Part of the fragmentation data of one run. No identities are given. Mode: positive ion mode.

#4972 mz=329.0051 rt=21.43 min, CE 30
Very strong (> 70 %): 98.9849 | Medium (10–30 %): 159.0419 | Weak (≤ 10 %): 174.9930	264.8732	184.9694	227.0173

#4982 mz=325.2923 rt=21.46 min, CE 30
Very strong (> 70 %): 284.2950 | Medium (10–30 %): 285.2983	93.0374 | Weak (≤ 10 %): 75.0269	135.0836

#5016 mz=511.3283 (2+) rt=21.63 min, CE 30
Very strong (> 70 %): 89.0605	133.0863 | Strong (30–70 %): 177.1127 | Medium (10–30 %): 102.0682	87.0447	91.5946	73.0290	149.1183	91.5900 | Weak (≤ 10 %): 124.0810	516.0197	344.3151	199.1249	402.7736	221.1380	372.4688	150.3847	525.2902	747.5190	438.2762	553.7520	106.1664

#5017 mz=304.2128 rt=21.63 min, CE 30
Very strong (> 70 %): 111.1174 | Strong (30–70 %): 69.0707 | Weak (≤ 10 %): 112.1207	199.1696

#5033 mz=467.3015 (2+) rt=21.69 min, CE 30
Very strong (> 70 %): 89.0605	133.0863 | Strong (30–70 %): 177.1127 | Medium (10–30 %): 87.0447	149.1175	102.0682 | Weak (≤ 10 %): 91.5931	221.1382	73.0291	124.0811	134.0894	131.0707	80.0551	107.0712	73.0654	199.1261

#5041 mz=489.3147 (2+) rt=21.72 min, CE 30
Very strong (> 70 %): 89.0606	133.0862 | Strong (30–70 %): 177.1123 | Medium (10–30 %): 87.0447	91.5939	149.1180	73.0292 | Weak (≤ 10 %): 221.1391	107.0707	124.0812	102.0686	199.1259	155.0989	131.0705	843.8901	134.0900	723.3524	698.5164	920.9786	233.4192	80.0552	398.1260

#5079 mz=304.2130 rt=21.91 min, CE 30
Very strong (> 70 %): 111.1174 | Strong (30–70 %): 69.0707 | Weak (≤ 10 %): 112.1207	199.1696

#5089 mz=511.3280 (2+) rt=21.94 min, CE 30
Very strong (> 70 %): 89.0605	133.0864 | Strong (30–70 %): 91.5933 | Medium (10–30 %): 87.0447	102.0683	177.1127	221.1395	149.1176 | Weak (≤ 10 %): 907.6898	391.2817	526.4582	73.0288	178.7352	156.1694	199.0448

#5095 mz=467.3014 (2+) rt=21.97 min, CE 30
Very strong (> 70 %): 89.0605	133.0862 | Strong (30–70 %): 177.1121 | Medium (10–30 %): 87.0450	149.1175	102.0681	73.0290 | Weak (≤ 10 %): 124.0808	80.0552	221.1387	91.5906	155.0990	107.0709	90.0636	134.0890	178.1156	283.1764	175.0967	203.1293

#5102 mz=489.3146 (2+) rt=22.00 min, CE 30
Very strong (> 70 %): 89.0606	133.0863 | Strong (30–70 %): 177.1124 | Medium (10–30 %): 102.0682	87.0447	149.1174	107.0706	73.0293 | Weak (≤ 10 %): 80.0553	124.0811	221.1380	91.5922	171.1504	134.0900	199.1258	464.9324	620.2125	175.0967	628.9155	452.7937	229.6746	200.2273

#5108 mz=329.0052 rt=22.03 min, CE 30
Very strong (> 70 %): 98.9847 | Medium (10–30 %): 159.0420	184.9691 | Weak (≤ 10 %): 174.9926	264.8741	227.0169	282.8835	254.8890

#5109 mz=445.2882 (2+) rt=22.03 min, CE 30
Very strong (> 70 %): 89.0606	133.0863 | Strong (30–70 %): 177.1126 | Medium (10–30 %): 102.0680	87.0447	80.0551	149.1185	199.1261 | Weak (≤ 10 %): 221.1388	91.5938	124.0808	107.0709	359.0273	73.0294	131.0701	155.0988	87.0810	616.5292	305.9317	203.1280	281.6924	118.4847

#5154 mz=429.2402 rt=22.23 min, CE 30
Very strong (> 70 %): 90.9773	327.0763	321.0327	333.0171	342.9450	232.8134 | Strong (30–70 %): 111.0990	59.0204

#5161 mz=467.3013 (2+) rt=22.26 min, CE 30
Very strong (> 70 %): 89.0606	133.0864 | Strong (30–70 %): 177.1123 | Medium (10–30 %): 87.0449	149.1176	155.0995	221.1387	73.0291	91.5943 | Weak (≤ 10 %): 102.0683	107.0709	80.0553	124.0814	265.1683	73.0655	134.0897	90.0639

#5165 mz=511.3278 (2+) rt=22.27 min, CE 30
Very strong (> 70 %): 89.0606	133.0862 | Strong (30–70 %): 91.5943 | Medium (10–30 %): 177.1129	149.1175	131.0706	87.0447 | Weak (≤ 10 %): 185.9913	732.2529	355.6317	102.0679	204.9550	99.1121	117.2397	124.0813	90.3720	86.0584	114.7771

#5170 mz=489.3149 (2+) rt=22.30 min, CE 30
Very strong (> 70 %): 89.0607	133.0863 | Strong (30–70 %): 177.1126 | Medium (10–30 %): 87.0449	73.0293	102.0683	149.1174	91.5926 | Weak (≤ 10 %): 221.1401	80.0553	371.7172	131.0707	700.8184	155.0998	848.4417	124.0824	216.0149	90.0638	313.4686

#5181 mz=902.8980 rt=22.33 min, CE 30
Very strong (> 70 %): 119.0861 | Medium (10–30 %): 689.2433	91.0551	649.2123	767.2913	807.3223	571.1653	690.2468	885.3704	768.2946 | Weak (≤ 10 %): 808.3253	377.0553	886.3734	120.0894	650.2166	83.0500	729.2759	611.1955	495.1344

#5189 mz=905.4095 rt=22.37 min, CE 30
Very strong (> 70 %): 119.0863 | Strong (30–70 %): 120.0895 | Medium (10–30 %): 91.0551	769.2989	691.2509	690.2438	809.3297	651.2192	887.3749 | Weak (≤ 10 %): 650.2189	888.3869	692.2534	770.3013	573.1747	377.0570	810.3259	83.0500	92.0583	378.0611	768.2905	572.1674	731.2813

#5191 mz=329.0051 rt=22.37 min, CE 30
Very strong (> 70 %): 98.9849 | Medium (10–30 %): 159.0422 | Weak (≤ 10 %): 184.9700	264.8731	174.9925	282.8838	227.0172

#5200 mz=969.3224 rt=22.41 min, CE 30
Very strong (> 70 %): 969.3112 | Strong (30–70 %): 375.8553	639.6960	438.9815	84.9127

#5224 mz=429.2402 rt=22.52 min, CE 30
Very strong (> 70 %): 90.9773	208.2391	273.9272	218.0340 | Strong (30–70 %): 285.0180	59.9404

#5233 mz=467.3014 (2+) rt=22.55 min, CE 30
Very strong (> 70 %): 89.0606	133.0863 | Medium (10–30 %): 177.1127	87.0447	149.1177	102.0680 | Weak (≤ 10 %): 221.1393	107.0709	91.5912	80.0551	73.0290	124.0814	131.0705	146.0948	199.1259	155.1001	90.0635	283.1745	134.0891	117.0914

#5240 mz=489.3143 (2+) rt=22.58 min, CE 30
Very strong (> 70 %): 89.0605	133.0863 | Strong (30–70 %): 177.1125 | Medium (10–30 %): 87.0446	124.0811	73.0291	149.1176 | Weak (≤ 10 %): 155.0998	199.1259	90.0636	102.0684	80.0553	107.0706	134.0893	283.1765	91.5952	221.1391	540.3340	352.0666	310.9447	372.6075	91.5903

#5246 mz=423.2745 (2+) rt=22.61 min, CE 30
Very strong (> 70 %): 89.0606 | Strong (30–70 %): 133.0862	91.5933	177.1126 | Medium (10–30 %): 90.9772	149.1183	149.0232	87.0445	80.0561	138.0544	393.8214	688.2163	283.1754	155.1000	124.0809	178.4628	187.4109	84.4435	59.4279	90.1401	80.0317 | Weak (≤ 10 %): 77.0073

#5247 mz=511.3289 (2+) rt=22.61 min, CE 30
Very strong (> 70 %): 89.0606	133.0863 | Strong (30–70 %): 91.5925 | Medium (10–30 %): 177.1126	87.0450	221.1388	149.1175	392.7284 | Weak (≤ 10 %): 542.2339	200.6929	91.9544	92.4823	456.9293	287.7628	90.9767	122.8918

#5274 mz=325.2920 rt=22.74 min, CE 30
Very strong (> 70 %): 284.2953	93.0376 | Medium (10–30 %): 325.2940	75.0269	285.2986	135.0844 | Weak (≤ 10 %): 93.9698	97.9206	80.9492

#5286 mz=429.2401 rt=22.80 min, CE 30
Very strong (> 70 %): 90.9775	327.0796	180.1361	384.4163	170.8615

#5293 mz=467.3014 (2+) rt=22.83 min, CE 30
Very strong (> 70 %): 89.0606	133.0863 | Strong (30–70 %): 177.1126 | Medium (10–30 %): 87.0450	149.1176	221.1394	102.0685	107.0708	91.5951 | Weak (≤ 10 %): 155.0994	80.0555	73.0291	117.0917	90.0639	134.0906	131.0707	283.1754	638.1248	199.1266	164.1042	146.0941	159.4702

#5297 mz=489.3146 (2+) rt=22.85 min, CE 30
Very strong (> 70 %): 89.0605 | Strong (30–70 %): 133.0864	177.1131 | Medium (10–30 %): 87.0449	102.0682	149.1178 | Weak (≤ 10 %): 73.0291	221.1378	91.5963	91.5904	107.0710	514.5195	155.0998	161.0036	571.9180	90.0642	80.0554	553.4415	218.4403	100.2314

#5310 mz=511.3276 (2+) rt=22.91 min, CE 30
Very strong (> 70 %): 89.0605	133.0865 | Strong (30–70 %): 177.1122 | Medium (10–30 %): 87.0450	149.1174 | Weak (≤ 10 %): 124.0814	695.2547	169.8011	73.0291	339.4641	328.1648	377.4254	74.7314	116.6318	396.2029	73.6207	93.0475	87.3595	83.4384	73.2839	158.3578

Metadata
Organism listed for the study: Reticulitermes speratus
Mass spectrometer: Q Exactive
Run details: isolate: PKMC_MT552; sex: male; organism: Reticulitermes speratus
Repository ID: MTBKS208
